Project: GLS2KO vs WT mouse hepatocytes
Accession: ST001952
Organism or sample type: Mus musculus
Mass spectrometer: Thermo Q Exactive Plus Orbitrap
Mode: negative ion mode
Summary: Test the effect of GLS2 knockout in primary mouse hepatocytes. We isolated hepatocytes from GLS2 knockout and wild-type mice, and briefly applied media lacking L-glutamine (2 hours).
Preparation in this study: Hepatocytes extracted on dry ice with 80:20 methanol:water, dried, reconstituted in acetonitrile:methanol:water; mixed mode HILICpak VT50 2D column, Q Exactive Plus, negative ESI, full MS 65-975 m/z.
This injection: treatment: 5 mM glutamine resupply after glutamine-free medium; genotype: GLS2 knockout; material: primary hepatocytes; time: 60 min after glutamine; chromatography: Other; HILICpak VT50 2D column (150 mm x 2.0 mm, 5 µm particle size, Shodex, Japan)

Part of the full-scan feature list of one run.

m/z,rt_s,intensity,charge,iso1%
282.0400,530,9.4e4,1,21
126.8854,533,5.0e4,-,-
114.9363,534,3.3e5,-,-
224.9030,534,1.7e5,-,-
517.0750,534,1.7e5,1,13
74.0247,534,9.2e4,-,-
228.9941,534,7.9e4,-,-
145.0868,534,6.5e4,-,-
126.9255,534,5.8e4,-,-
130.0409,534,5.6e4,-,-
271.0077,534,5.4e4,-,-
363.1024,534,5.1e4,-,-
449.0881,535,3.5e5,-,-
243.0597,535,2.4e5,1,8
362.9438,535,7.7e4,-,-
617.1417,536,1.2e5,-,-
112.8626,536,6.7e4,-,-
685.1301,536,5.4e4,1,27
116.9345,538,1.2e5,-,-
145.0859,538,9.6e4,-,-
215.0535,538,8.6e4,-,-
145.0372,538,8.6e4,-,-
126.9247,538,7.4e4,-,-
126.8849,538,7.0e4,-,-
145.9145,538,6.0e4,-,-
130.0408,539,5.4e4,-,-
109.0407,541,2.8e5,-,-
145.1186,541,6.5e4,-,-
68.0141,542,1.6e5,-,-
295.9595,542,1.5e5,1,11
131.0460,542,5.4e4,-,-
157.0519,542,5.3e4,-,-
267.0000,543,1.9e5,-,-
214.0466,544,5.7e4,-,-
450.0915,545,5.6e4,1,14
130.0408,547,5.3e4,-,-
144.8828,548,3.6e5,1,8
131.0460,548,8.9e4,-,-
126.8579,548,6.1e4,-,-
549.1509,549,3.1e5,-,-
199.0724,549,2.6e5,1,11
126.7597,549,2.1e5,-,-
127.0148,549,9.6e4,-,-
99.0496,549,8.3e4,-,-
268.9970,549,8.2e4,-,-
74.0247,549,7.0e4,-,-
213.3672,549,6.5e4,-,-
106.0410,550,2.5e5,-,-
145.9137,550,1.1e5,3,37
126.2139,550,7.6e4,-,-
127.6019,550,7.5e4,-,-
230.0393,553,9.2e4,-,-
158.9117,553,5.3e4,-,-
550.1547,553,5.1e4,-,-
129.0387,554,1.4e5,-,-
382.1041,554,1.2e5,-,-
84.0454,554,7.3e4,-,-
650.2208,554,6.2e4,1,12
151.0260,554,5.7e4,-,-
482.1679,555,1.4e5,-,-
116.0254,555,1.4e5,-,-
131.0461,555,1.2e5,-,-
817.2700,555,9.9e4,-,-
145.0043,555,8.3e4,-,-
145.1184,555,8.3e4,-,-
510.1792,555,6.9e4,-,-
292.1343,555,5.6e4,-,-
130.0408,555,5.1e4,-,-
65.0144,556,3.1e5,-,-
342.1286,556,1.5e5,-,-
272.9741,556,1.5e5,-,-
717.2061,556,1.2e5,-,-
127.6021,556,8.5e4,-,-
74.0247,556,6.8e4,-,-
97.0407,556,6.6e4,-,-
145.0866,557,9.8e4,-,-
113.0357,557,8.7e4,-,-
101.0720,557,3.4e5,-,-
98.8484,557,1.3e5,-,-
144.6359,557,9.4e4,-,-
212.7314,557,6.9e4,-,-
312.5468,557,6.8e4,-,-
125.0357,558,2.1e5,-,-
84.0455,558,1.0e5,-,-
631.0608,558,5.2e4,-,-
126.8848,559,1.2e5,-,-
145.9139,559,1.2e5,-,-
144.2170,559,1.2e5,-,-
126.9250,559,8.3e4,-,-
126.2134,559,8.2e4,-,-
329.0871,559,5.8e4,-,-
126.2141,560,7.5e4,-,-
126.9240,560,5.4e4,-,-
371.0720,561,1.0e5,-,-
145.2414,563,3.3e5,1,12
649.2174,563,2.9e5,-,-
72.9931,563,1.1e5,-,-
145.0048,563,1.0e5,-,-
314.1103,563,9.0e4,-,-
165.0404,563,5.8e4,-,-
131.0461,563,1.3e5,-,-
145.9147,565,8.8e4,-,-
126.8850,565,8.1e4,-,-
122.0360,565,6.1e4,-,-
65.0145,566,2.8e5,-,-
126.9251,567,9.7e4,-,-
145.0054,567,5.9e4,-,-
68.0141,568,1.8e5,-,-
126.8853,568,1.5e5,-,-
145.0377,568,1.5e5,-,-
463.0075,568,1.3e5,-,-
111.0200,568,9.9e4,-,-
126.9518,568,7.3e4,-,-
143.0463,568,7.1e4,-,-
126.0197,568,5.7e4,-,-
95.0251,568,4.9e4,-,-
98.0248,569,1.5e5,-,-
126.9258,569,1.2e5,-,-
145.0868,569,1.2e5,-,-
126.8588,569,5.9e4,-,-
130.0408,569,5.2e4,-,-
104.0353,572,1.4e5,-,-
417.0121,575,9.4e4,-,-
517.0754,575,5.3e4,-,-
112.8628,580,5.8e4,-,-
224.9031,581,2.8e5,-,-
484.9991,581,4.9e4,-,-
253.0863,582,2.5e5,1,9
134.0472,582,1.5e5,-,-
130.0408,582,6.4e4,-,-
126.2132,582,5.4e4,-,-
127.0518,583,1.2e5,-,-
126.2139,586,8.3e4,-,-
126.9258,586,8.2e4,-,-
65.0144,587,3.1e5,-,-
89.0244,587,2.8e5,-,-
68.0142,588,1.9e5,1,6
126.9247,588,6.7e4,-,-
126.9252,590,8.7e4,-,-
126.9517,591,7.9e4,-,-
102.9568,591,7.5e4,-,-
126.7588,593,3.0e5,-,-
91.0302,593,7.4e4,-,-
91.0037,594,3.2e5,-,-
106.0411,594,2.9e5,1,6
248.9604,594,2.4e5,-,-
68.0142,594,2.1e5,-,-
180.9731,594,2.0e5,-,-
142.9962,594,1.4e5,-,-
120.0567,594,9.7e4,-,-
126.9519,594,6.7e4,-,-
384.9357,594,6.3e4,-,-
175.0248,596,1.4e5,-,-
68.0142,597,1.7e5,-,-
126.8853,597,1.2e5,-,-
126.9251,598,1.3e5,-,-
126.8843,599,1.1e5,-,-
113.9890,600,1.4e5,-,-
126.7598,601,1.2e5,-,-
126.2133,601,8.4e4,-,-
68.0142,603,1.4e5,-,-
127.0523,603,9.8e4,-,-
316.9481,605,1.3e5,-,-
127.6024,605,9.0e4,-,-
234.8986,605,7.5e4,-,-
126.9511,605,5.6e4,-,-
143.0363,605,5.0e4,-,-
405.0323,605,5.0e4,-,-
116.0353,606,9.1e4,-,-
126.8586,606,6.0e4,-,-
91.0037,610,3.0e5,-,-
89.0245,610,2.8e5,-,-
102.9568,610,6.4e4,-,-
68.0142,611,1.7e5,-,-
127.6017,612,8.9e4,-,-
126.8586,615,5.9e4,-,-
126.9251,617,8.5e4,-,-
127.0521,619,1.2e5,-,-
127.0518,619,1.8e5,-,-
126.7597,619,1.7e5,-,-
91.0037,620,3.0e5,1,2
154.0622,620,2.0e5,-,-
68.0142,620,1.9e5,-,-
72.9931,620,8.6e4,-,-
127.6026,621,6.6e4,-,-
160.0615,624,1.2e5,-,-
111.0200,624,9.4e4,-,-
74.0248,624,6.0e4,-,-
131.0361,624,5.4e4,-,-
350.0238,624,5.4e4,-,-
126.5564,624,6.7e4,-,-
126.8853,625,9.6e4,-,-
126.8847,626,1.0e5,-,-
126.9256,627,1.2e5,-,-
126.8852,628,1.2e5,-,-
126.7596,629,2.2e5,-,-
126.2133,632,8.8e4,-,-
127.6024,632,8.7e4,-,-
363.9432,632,5.2e4,-,-
126.9512,633,6.2e4,-,-
72.9931,635,8.0e4,-,-
282.0360,636,1.7e5,-,-
110.0360,636,1.3e5,-,-
126.7586,637,3.1e5,-,-
127.6017,642,8.3e4,-,-
253.0863,642,8.1e4,1,7
126.9516,642,7.9e4,-,-
126.2138,643,9.5e4,-,-
220.8873,644,5.6e4,-,-
110.0360,646,1.3e5,-,-
126.8851,646,9.3e4,-,-
126.8580,646,8.4e4,-,-
127.6025,646,7.5e4,-,-
103.0149,646,7.1e4,-,-
74.0248,646,6.6e4,-,-
126.2133,648,9.5e4,-,-
106.0411,651,2.9e5,-,-
126.9514,651,7.4e4,-,-
111.0200,651,9.1e4,-,-
126.8583,653,6.6e4,-,-
126.8844,654,1.1e5,-,-
130.0408,654,6.8e4,-,-
101.0244,655,2.6e5,-,-
127.0519,655,1.3e5,-,-
126.9249,655,1.2e5,-,-
127.6020,655,9.7e4,-,-
126.5564,655,5.6e4,-,-
126.8855,656,9.6e4,-,-
126.8586,656,6.1e4,-,-
126.8851,657,1.2e5,-,-
126.9519,657,7.6e4,-,-
126.2137,658,1.0e5,-,-
126.9255,658,9.7e4,-,-
126.7591,659,3.5e5,-,-
126.7598,660,1.4e5,-,-
126.8587,661,6.8e4,-,-
126.7584,662,3.2e5,-,-
131.0361,662,5.7e4,-,-
127.6023,664,1.0e5,-,-
72.9931,664,8.6e4,-,-
126.2135,665,9.1e4,-,-
126.0310,666,1.5e5,-,-
116.9346,667,1.3e5,-,-
195.0510,670,2.0e5,1,7
116.0255,670,1.3e5,-,-
126.2139,674,1.0e5,-,-
127.6016,674,8.7e4,-,-
126.9245,677,9.1e4,-,-
126.8842,678,9.6e4,-,-
127.6023,679,1.1e5,-,-
126.2133,679,1.0e5,-,-
126.9518,679,9.0e4,-,-
108.0204,682,3.3e5,-,-
82.0298,682,7.7e4,-,-
131.0361,682,7.0e4,-,-
98.8484,682,6.0e4,-,-
89.0244,683,3.1e5,1,4
68.0142,683,2.2e5,1,2
72.9931,683,1.1e5,-,-
120.0567,683,9.4e4,-,-
126.8844,684,1.1e5,-,-
126.7595,685,2.2e5,-,-
127.0520,685,1.7e5,-,-
126.9251,685,1.4e5,-,-
126.7592,686,2.9e5,-,-
126.8854,686,1.1e5,-,-
72.9931,687,1.2e5,-,-
91.0037,688,3.3e5,-,-
126.2138,690,1.0e5,-,-
127.6018,690,1.0e5,-,-
116.0353,694,1.1e5,-,-
126.9513,694,8.7e4,-,-
68.0141,695,1.6e5,-,-
126.2130,695,7.3e4,-,-
127.6026,695,7.2e4,-,-
126.7599,697,9.0e4,-,-
127.6017,698,9.5e4,-,-
126.8839,698,6.0e4,-,-
126.9257,700,5.5e4,-,-
126.0310,703,1.8e5,-,-
99.0496,703,6.6e4,-,-
74.9422,703,5.2e4,-,-
276.3281,703,5.0e4,-,-
127.0520,704,3.2e5,-,-
98.8483,704,8.0e4,-,-
72.9931,706,1.0e5,-,-
126.8578,707,7.9e4,-,-
126.2135,709,1.2e5,-,-
127.6021,709,1.2e5,-,-
126.8583,710,9.0e4,-,-
143.0363,710,5.2e4,-,-
127.0512,712,3.7e5,-,-
91.0037,712,3.2e5,1,2
126.9249,712,1.0e5,-,-
127.0510,713,2.9e5,-,-
89.0244,713,2.9e5,-,-
68.0142,713,1.8e5,-,-
127.6023,713,1.2e5,-,-
126.8848,713,1.0e5,-,-
126.9518,713,8.0e4,-,-
126.9258,713,7.5e4,-,-
127.0518,714,2.1e5,-,-
131.0825,714,1.4e5,-,-
126.5564,714,7.0e4,-,-
174.0883,715,2.1e5,-,-
72.9932,715,9.7e4,-,-
127.0511,717,2.7e5,-,-
126.8849,717,1.1e5,-,-
126.9243,717,9.0e4,-,-
126.9251,719,1.7e5,-,-
126.8857,719,9.9e4,-,-
126.8578,719,8.8e4,-,-
131.0825,721,9.8e4,-,-
127.0521,723,5.1e4,-,-
126.9517,724,8.3e4,-,-
126.2141,725,7.8e4,-,-
126.7597,726,2.4e5,-,-
126.8583,726,5.1e4,-,-
116.0255,729,1.3e5,-,-
127.6026,729,9.3e4,-,-
90.0098,729,8.2e4,-,-
106.0411,730,2.8e5,-,-
126.2134,730,1.2e5,-,-
120.0567,730,1.0e5,-,-
126.8578,730,9.3e4,-,-
100.9609,730,5.6e4,-,-
98.8483,730,5.3e4,-,-
91.0037,731,3.0e5,-,-
134.0471,733,1.7e5,-,-
74.0248,733,6.1e4,-,-
126.7593,734,1.7e5,-,-
110.0360,735,1.4e5,-,-
126.8845,735,1.0e5,-,-
126.9252,735,1.0e5,-,-
127.6019,736,1.2e5,-,-
126.9242,736,7.9e4,-,-
126.8856,737,1.2e5,-,-
126.2134,737,1.1e5,-,-
126.9519,737,1.0e5,-,-
91.0302,737,7.3e4,-,-
126.9262,738,9.7e4,-,-
126.8849,738,9.4e4,-,-
126.9252,739,1.1e5,-,-
126.8584,741,8.7e4,-,-
126.9242,741,6.4e4,-,-
114.9363,741,2.9e5,-,-
127.0514,742,2.2e5,-,-
120.0567,742,9.2e4,-,-
126.9263,742,6.0e4,-,-
126.8851,746,1.3e5,-,-
126.9252,747,1.2e5,-,-
112.0517,748,6.9e4,-,-
126.9515,750,7.7e4,-,-
68.0142,751,1.7e5,-,-
98.8483,751,5.4e4,-,-
143.0826,754,6.8e4,-,-
65.0145,755,3.4e5,1,5
72.9931,755,1.2e5,-,-
126.9516,755,8.7e4,-,-
93.0288,755,7.5e4,-,-
82.0411,755,7.4e4,-,-
91.0302,760,7.7e4,-,-
126.7594,761,3.4e5,-,-
102.9568,762,6.3e4,-,-
127.0518,767,2.7e5,-,-
127.6018,767,1.1e5,-,-
126.9512,767,8.4e4,-,-
126.5564,767,5.6e4,-,-
126.9246,768,7.9e4,-,-
126.7591,770,2.9e5,-,-
126.7585,771,3.7e5,-,-
360.0718,772,2.9e5,1,9
215.8377,772,2.0e5,-,-
127.6021,772,1.3e5,-,-
126.2135,772,1.3e5,-,-
126.8842,772,1.2e5,-,-
126.8583,772,9.1e4,-,-
98.8483,772,6.2e4,-,-
131.0361,772,5.4e4,-,-
126.9250,773,1.3e5,-,-
126.9518,774,7.6e4,-,-
126.9255,775,1.3e5,-,-
126.8852,775,1.2e5,-,-
126.2140,775,7.6e4,-,-
72.9931,776,1.0e5,-,-
126.9247,777,1.2e5,-,-
127.0519,779,2.7e5,-,-
126.8868,779,5.1e4,-,-
68.0142,782,1.6e5,1,5
126.9513,782,9.5e4,-,-
126.5563,782,6.3e4,-,-
127.0516,782,3.7e5,-,-
126.8582,784,8.6e4,-,-
91.0037,785,3.4e5,-,-
65.0144,785,3.2e5,-,-
72.9931,785,1.2e5,-,-
99.0496,786,6.4e4,-,-
318.7375,787,1.1e5,-,-
126.8587,787,9.3e4,-,-
473.8659,787,6.4e4,-,-
